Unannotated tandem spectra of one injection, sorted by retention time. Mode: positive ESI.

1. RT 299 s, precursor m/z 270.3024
85.067[16]
93.038[15]
100.083[16]
105.041[24]
107.057[22]
119.057[35]
131.058[19]
133.075[43]
136.907[20]
143.060[34]
144.063[17]
145.078[36]
147.091[31]
157.077[23]
158.083[21]
158.168[17]
161.106[15]
170.086[22]
171.096[35]
173.113[15]
184.186[31]
185.112[21]
186.201[318]
187.129[26]
187.207[26]
199.128[51]
241.179[20]
270.302[1000]

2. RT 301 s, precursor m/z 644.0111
262.241[67]
264.253[57]
280.253[67]
311.189[54]
323.191[49]
325.204[1000]
326.209[214]
327.219[640]
328.219[135]
329.232[40]
337.173[71]
339.183[700]
340.189[215]
341.200[984]
342.201[198]
343.212[186]
357.201[112]
359.176[60]
389.196[41]
396.831[39]
500.476[53]
501.484[118]
502.493[75]
518.480[52]
519.491[91]
520.516[43]
603.308[43]
644.012[117]

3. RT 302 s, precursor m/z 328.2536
91.023[248]
93.038[552]
95.055[534]
105.040[808]
107.056[429]
109.071[203]
119.057[959]
121.074[459]
131.060[564]
133.075[635]
135.090[214]
145.076[679]
147.093[408]
157.077[695]
159.094[649]
161.110[314]
171.096[609]
173.110[569]
175.128[269]
185.112[551]
199.129[668]
200.133[205]
213.145[336]
227.163[246]
269.212[292]
270.215[209]
286.241[612]
328.254[1000]

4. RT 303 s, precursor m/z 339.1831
110.030[169]
112.964[95]
136.902[96]
147.053[100]
171.013[86]
172.928[86]
176.920[94]
191.087[99]
223.078[94]
252.902[179]
339.183[1000]

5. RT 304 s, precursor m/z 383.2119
81.037[19]
95.053[26]
105.039[50]
107.056[75]
111.051[22]
119.057[51]
131.059[30]
133.075[54]
135.090[43]
145.076[59]
149.072[23]
159.093[37]
161.072[23]
161.110[55]
171.095[35]
185.110[27]
187.087[18]
254.169[17]
323.188[107]
324.192[19]
325.203[37]
340.188[21]
341.198[311]
342.201[90]
343.216[53]
353.170[20]
359.178[19]
383.212[1000]

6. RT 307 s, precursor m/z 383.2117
79.019[32]
81.036[28]
93.039[64]
95.055[38]
105.041[30]
119.058[84]
121.075[28]
133.075[97]
135.093[60]
145.079[48]
147.093[29]
159.095[43]
161.071[25]
161.109[81]
169.081[30]
171.093[48]
185.110[51]
187.130[29]
292.976[24]
323.187[172]
324.191[26]
325.204[86]
331.211[24]
340.188[68]
341.198[128]
342.206[57]
381.196[29]
383.210[1000]

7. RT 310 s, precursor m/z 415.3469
70.030[217]
83.053[14]
87.060[14]
88.044[15]
97.045[46]
97.070[15]
111.088[15]
112.047[18]
113.043[53]
114.026[21]
115.058[1000]
116.042[396]
117.045[21]
133.071[89]
141.041[72]
158.058[65]
159.055[23]
265.237[24]
282.266[23]
333.316[24]
361.311[58]
379.323[104]
380.311[103]
381.312[35]
397.336[85]
398.320[88]
399.320[23]
415.348[62]

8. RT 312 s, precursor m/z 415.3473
70.030[183]
83.052[20]
88.043[21]
95.052[22]
97.044[29]
97.071[24]
98.029[22]
113.043[38]
114.027[19]
115.058[1000]
116.043[364]
133.071[90]
135.092[23]
141.041[57]
158.059[65]
159.056[26]
333.314[19]
337.308[32]
355.176[20]
361.311[55]
379.324[81]
380.313[99]
381.308[28]
397.336[61]
398.318[57]
399.329[25]
413.258[19]
415.342[51]

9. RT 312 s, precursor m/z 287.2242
81.037[306]
93.038[582]
95.054[414]
105.040[926]
107.056[1000]
109.072[590]
119.058[841]
121.074[883]
123.090[290]
131.059[402]
133.075[863]
135.091[735]
143.062[413]
145.077[805]
147.092[743]
149.108[393]
151.087[606]
157.078[464]
159.094[625]
161.110[429]
163.125[454]
171.095[503]
173.110[479]
185.112[341]
187.127[276]
199.130[421]
213.145[289]
269.212[342]

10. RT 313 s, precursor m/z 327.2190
91.024[59]
93.039[56]
105.040[77]
107.055[98]
119.057[147]
121.074[63]
131.059[93]
133.075[132]
135.090[77]
143.061[79]
145.077[177]
147.093[94]
149.109[48]
157.078[203]
159.094[148]
161.109[86]
171.095[139]
173.109[85]
176.125[48]
185.111[127]
199.129[152]
201.145[73]
211.132[49]
213.145[80]
241.177[69]
269.213[216]
286.239[117]
327.218[1000]

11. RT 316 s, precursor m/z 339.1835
116.950[270]
119.058[274]
130.986[251]
131.058[445]
133.077[300]
143.059[262]
160.900[646]
161.109[449]
173.069[403]
259.088[335]
339.181[1000]

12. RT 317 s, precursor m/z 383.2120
105.039[47]
107.055[64]
119.058[29]
121.073[33]
129.045[34]
133.075[46]
134.076[38]
135.089[37]
143.061[25]
145.078[23]
157.076[46]
158.083[51]
159.093[54]
161.073[44]
161.110[22]
163.088[22]
171.098[27]
215.073[23]
219.024[25]
227.124[29]
323.185[189]
325.205[67]
340.188[41]
341.198[865]
342.202[200]
343.205[29]
357.172[25]
383.211[1000]

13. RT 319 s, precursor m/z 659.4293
123.091[11]
159.055[13]
184.055[11]
325.203[30]
327.218[69]
329.233[11]
339.182[135]
340.184[22]
340.899[10]
341.199[1000]
342.204[259]
343.215[391]
344.218[44]
345.228[37]
355.175[50]
355.215[20]
356.214[16]
357.160[19]
357.194[22]
359.179[16]
359.214[22]
361.207[10]
383.205[15]
385.224[12]

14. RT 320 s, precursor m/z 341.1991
95.055[55]
105.039[59]
145.079[67]
155.064[59]
162.896[59]
173.080[64]
188.892[63]
197.113[51]
202.090[70]
202.115[49]
339.183[253]
341.198[1000]

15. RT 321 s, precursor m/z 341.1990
81.037[57]
93.038[45]
97.072[33]
105.043[35]
137.072[38]
143.062[40]
145.078[37]
147.094[58]
155.060[38]
159.096[34]
168.070[31]
181.971[33]
185.077[32]
185.113[41]
204.908[31]
267.193[40]
283.196[36]
339.181[151]
341.199[1000]

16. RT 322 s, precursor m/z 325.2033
84.926[26]
105.039[38]
119.059[47]
121.073[23]
123.055[28]
131.057[35]
133.078[22]
145.076[80]
147.092[25]
149.112[32]
193.104[21]
209.084[22]
213.026[25]
269.212[31]
280.922[25]
323.132[34]
323.191[25]
325.204[1000]

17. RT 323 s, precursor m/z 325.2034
84.929[16]
102.059[17]
105.039[23]
112.967[16]
129.042[19]
131.060[22]
135.091[16]
142.053[18]
151.088[23]
159.091[17]
161.106[21]
169.079[39]
180.080[19]
183.099[19]
185.111[24]
280.934[16]
306.825[17]
323.182[17]
325.203[1000]

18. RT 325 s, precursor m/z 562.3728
104.077[593]
105.081[30]
119.057[7]
132.076[185]
133.078[18]
252.130[8]
562.372[1000]

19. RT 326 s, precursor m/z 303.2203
91.023[305]
93.038[461]
95.054[422]
97.034[215]
105.040[314]
107.056[1000]
109.071[380]
119.057[584]
121.074[470]
131.059[261]
133.076[552]
135.055[188]
135.091[656]
143.062[246]
145.077[656]
147.092[632]
149.109[185]
151.087[220]
153.103[313]
157.080[295]
159.094[513]
161.111[284]
163.089[261]
173.111[520]
175.090[241]
183.097[182]
191.123[210]
285.211[189]

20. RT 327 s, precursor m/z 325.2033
107.058[70]
121.076[52]
133.074[60]
134.902[54]
135.089[44]
143.057[67]
148.987[43]
159.090[53]
169.080[47]
171.094[46]
196.927[49]
235.133[59]
280.925[46]
325.203[1000]

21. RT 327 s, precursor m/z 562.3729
72.994[54]
104.077[688]
105.084[32]
119.059[44]
132.076[150]
167.067[23]
176.916[25]
310.296[31]
325.210[24]
341.202[39]
491.193[23]
493.121[27]
562.374[1000]

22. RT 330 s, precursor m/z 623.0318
269.923[38]
289.930[59]
331.944[87]
333.940[34]
351.950[63]
353.947[39]
393.963[191]
413.971[116]
415.966[103]
455.984[151]
457.980[47]
475.989[173]
477.985[329]
540.004[796]
541.008[94]
558.015[263]
623.032[1000]

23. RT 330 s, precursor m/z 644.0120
83.052[62]
135.092[50]
204.055[59]
262.241[82]
264.258[125]
280.255[66]
323.188[112]
325.203[1000]
326.201[235]
327.216[492]
328.225[120]
339.182[409]
340.188[99]
341.197[423]
342.199[78]
343.215[130]
344.214[72]
345.163[65]
345.235[84]
357.194[94]
500.482[89]
501.491[67]
502.496[235]
518.489[141]
520.512[260]
521.504[134]
601.303[54]
644.010[225]

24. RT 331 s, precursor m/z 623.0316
125.965[36]
269.923[44]
287.936[41]
289.931[66]
290.915[38]
325.202[69]
329.949[39]
331.945[102]
351.951[77]
353.946[38]
373.957[40]
393.963[224]
395.958[36]
413.971[127]
415.966[132]
455.982[172]
457.979[53]
475.989[176]
477.986[339]
478.987[40]
540.004[883]
541.007[89]
558.015[279]
623.031[1000]

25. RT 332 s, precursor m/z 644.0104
264.256[28]
280.247[22]
323.188[10]
325.203[1000]
326.207[235]
327.215[52]
339.185[72]
340.186[20]
341.199[265]
342.205[52]
343.212[72]
344.216[15]
345.234[17]
500.479[15]
501.483[13]
502.494[58]
503.496[19]
518.491[17]
520.503[40]
521.509[12]
644.011[43]

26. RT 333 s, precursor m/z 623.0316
289.930[49]
325.203[588]
331.943[85]
351.951[55]
393.963[164]
413.971[101]
415.966[94]
455.983[136]
457.978[47]
475.990[158]
477.986[293]
540.004[783]
541.007[87]
558.015[220]
623.032[1000]

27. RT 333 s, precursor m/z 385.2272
84.927[38]
93.039[12]
105.040[11]
107.055[17]
119.057[11]
121.073[24]
131.060[17]
135.090[22]
147.093[13]
159.091[11]
177.037[12]
209.060[12]
221.066[15]
223.081[12]
227.076[20]
239.079[13]
253.060[15]
291.118[15]
323.187[12]
325.202[256]
326.208[62]
341.172[51]
359.179[100]
360.182[19]
368.348[19]
377.191[22]
383.213[75]
385.227[1000]

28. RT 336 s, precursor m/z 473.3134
180.077[14]
189.084[24]
198.089[28]
281.154[12]
294.165[12]
313.189[38]
313.691[18]
322.195[1000]
322.697[497]
323.198[106]
323.700[19]
324.192[22]
324.694[11]
331.201[381]
331.702[201]
332.204[42]
341.170[44]
342.173[11]
342.710[18]
359.182[75]
360.184[19]
377.192[38]

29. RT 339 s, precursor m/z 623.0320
289.931[45]
325.204[233]
331.943[69]
351.951[54]
353.948[38]
393.964[152]
413.971[100]
415.966[110]
455.984[146]
457.979[42]
475.990[151]
477.986[284]
540.005[820]
541.007[92]
558.015[235]
623.032[1000]

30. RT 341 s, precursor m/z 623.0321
289.930[45]
325.203[48]
331.943[80]
351.952[55]
393.964[153]
413.970[96]
415.967[101]
455.983[127]
457.978[39]
475.990[174]
477.985[282]
478.985[36]
540.004[764]
541.008[85]
558.014[245]
623.032[1000]

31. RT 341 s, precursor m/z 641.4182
323.187[19]
325.203[291]
326.208[57]
327.215[14]
339.183[1000]
340.186[212]
341.193[35]
357.195[10]

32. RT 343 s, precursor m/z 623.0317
289.932[45]
325.203[51]
331.943[87]
351.952[63]
393.964[142]
413.971[95]
415.967[103]
455.983[149]
457.979[40]
475.989[165]
477.984[278]
478.986[36]
540.004[792]
541.007[89]
558.014[227]
623.031[1000]

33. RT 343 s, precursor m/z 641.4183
262.240[15]
280.251[11]
323.188[46]
324.188[14]
325.204[529]
326.208[92]
327.217[95]
328.221[19]
329.236[24]
339.183[1000]
340.187[210]
341.198[91]
342.205[17]
343.214[34]
502.497[11]
601.291[10]

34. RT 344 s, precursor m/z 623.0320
289.932[71]
331.944[102]
351.951[67]
353.947[38]
393.964[185]
413.971[119]
415.967[109]
455.983[174]
457.979[56]
475.990[182]
477.985[297]
478.984[38]
540.004[836]
541.006[101]
558.016[268]
559.022[37]
623.032[1000]

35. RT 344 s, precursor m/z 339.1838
99.049[12]
121.076[18]
123.090[14]
133.073[14]
143.063[14]
147.094[13]
149.071[22]
154.918[11]
161.072[12]
170.088[13]
175.049[12]
227.125[11]
255.048[14]
334.904[12]
337.162[11]
339.184[1000]

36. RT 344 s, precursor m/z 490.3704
86.064[39]
92.024[25]
95.052[39]
104.076[653]
105.081[38]
118.065[29]
123.089[55]
132.076[357]
134.081[32]
143.060[26]
158.986[26]
196.929[26]
206.910[57]
231.046[25]
239.220[123]
279.016[28]
309.124[27]
313.265[136]
325.202[27]
330.188[30]
341.168[38]
355.150[26]
357.159[33]
361.202[37]
373.159[38]
395.152[29]
490.370[1000]

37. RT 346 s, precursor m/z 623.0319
289.932[44]
325.204[102]
331.944[84]
351.951[62]
353.945[34]
393.964[160]
395.961[37]
413.970[99]
415.967[94]
455.983[135]
457.980[42]
475.989[163]
477.985[270]
540.005[744]
541.007[94]
558.016[242]
623.032[1000]

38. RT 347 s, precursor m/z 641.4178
325.203[1000]
326.207[207]
327.214[57]
339.183[261]
340.187[63]
341.198[93]
342.200[12]
343.214[13]
601.287[26]

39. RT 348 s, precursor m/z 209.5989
81.036[122]
93.039[133]
105.040[240]
107.056[220]
121.073[184]
128.997[201]
131.058[98]
133.074[117]
137.004[118]
140.996[160]
141.035[100]
143.031[132]
162.067[103]
163.046[131]
165.000[97]
168.072[170]
168.994[100]
169.078[137]
170.055[109]
171.072[93]
171.093[162]
177.083[189]
180.078[324]
183.010[113]
189.083[1000]
198.089[299]
201.029[94]
201.058[129]

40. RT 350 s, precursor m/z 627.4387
325.203[1000]
326.207[207]
327.218[111]
328.223[15]
624.034[37]

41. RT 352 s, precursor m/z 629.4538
325.203[1000]
326.207[218]
327.219[468]
328.222[78]
329.229[10]

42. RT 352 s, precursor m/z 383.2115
97.035[43]
107.054[49]
119.058[37]
123.052[33]
131.059[36]
133.078[51]
143.061[43]
145.077[43]
147.016[46]
157.081[33]
161.081[48]
161.108[41]
176.000[36]
183.091[43]
213.145[59]
307.106[38]
323.188[444]
324.189[68]
325.204[410]
326.202[62]
327.220[56]
339.185[50]
340.185[47]
341.169[39]
341.198[52]
380.326[34]
381.192[55]
383.212[1000]

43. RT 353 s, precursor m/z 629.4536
311.190[16]
323.187[12]
325.150[12]
325.204[1000]
326.207[206]
327.219[368]
328.224[74]
329.225[11]

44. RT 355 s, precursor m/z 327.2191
81.037[39]
93.041[47]
95.054[33]
105.042[43]
107.058[64]
109.073[34]
110.074[33]
119.059[113]
121.074[30]
124.058[26]
145.079[44]
159.093[36]
162.896[30]
171.093[30]
173.112[37]
225.067[28]
229.175[26]
244.908[26]
262.913[39]
269.214[65]
287.114[36]
325.202[656]
327.219[1000]

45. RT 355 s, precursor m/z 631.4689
325.204[429]
326.207[98]
327.219[1000]
328.223[222]
329.232[39]
345.231[19]

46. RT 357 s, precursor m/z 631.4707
323.187[32]
324.192[34]
325.203[615]
326.206[135]
327.219[1000]
328.223[229]
329.230[54]
345.233[24]

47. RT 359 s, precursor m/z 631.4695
306.199[17]
315.205[15]
325.204[198]
326.207[45]
327.219[1000]
328.222[212]
329.227[29]
343.185[42]
345.231[26]
361.197[16]
611.415[12]

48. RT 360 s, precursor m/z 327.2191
81.036[93]
82.039[38]
107.055[44]
117.043[45]
119.058[38]
131.060[70]
133.075[76]
134.080[51]
143.063[42]
144.067[47]
145.080[46]
161.076[55]
161.109[63]
163.089[49]
171.097[91]
199.131[69]
215.085[44]
269.216[74]
285.104[44]
287.226[38]
325.202[1000]
327.216[528]

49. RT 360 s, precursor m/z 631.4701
323.190[14]
325.203[606]
326.207[124]
327.219[1000]
328.222[217]
329.229[29]
345.230[32]

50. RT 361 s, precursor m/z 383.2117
93.038[45]
95.056[71]
107.056[113]
109.074[65]
117.042[51]
119.058[67]
121.073[56]
131.060[76]
133.075[65]
143.061[66]
145.077[122]
147.090[73]
157.077[118]
159.093[79]
161.109[112]
173.108[62]
177.069[56]
185.111[59]
187.131[43]
199.130[83]
213.144[106]
255.195[48]
323.188[996]
324.190[164]
327.220[102]
341.207[59]
342.199[44]
383.212[1000]

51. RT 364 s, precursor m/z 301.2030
81.037[237]
91.023[299]
93.038[718]
95.055[256]
105.040[720]
107.055[1000]
119.058[502]
121.073[735]
123.052[212]
123.090[241]
131.060[418]
133.074[651]
135.090[415]
143.061[523]
145.077[638]
147.093[525]
149.072[261]
157.078[249]
159.093[570]
161.074[284]
163.089[424]
171.094[454]
173.074[350]
173.111[503]
175.090[279]
183.096[293]
185.112[249]
191.124[224]

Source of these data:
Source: Sarcophyton glaucum
MS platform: maXis
This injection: method: C18 reverse phase, ESI positive, maXis; extract: dichloromethane-methanol (1:1); material: soft coral crude extract; strain: S. glaucum clade F; latitude and longitude as deposited: 7.31 N, 134.52 E; setting: KB Channel
Study: Sarcophyton coral samples from Palau
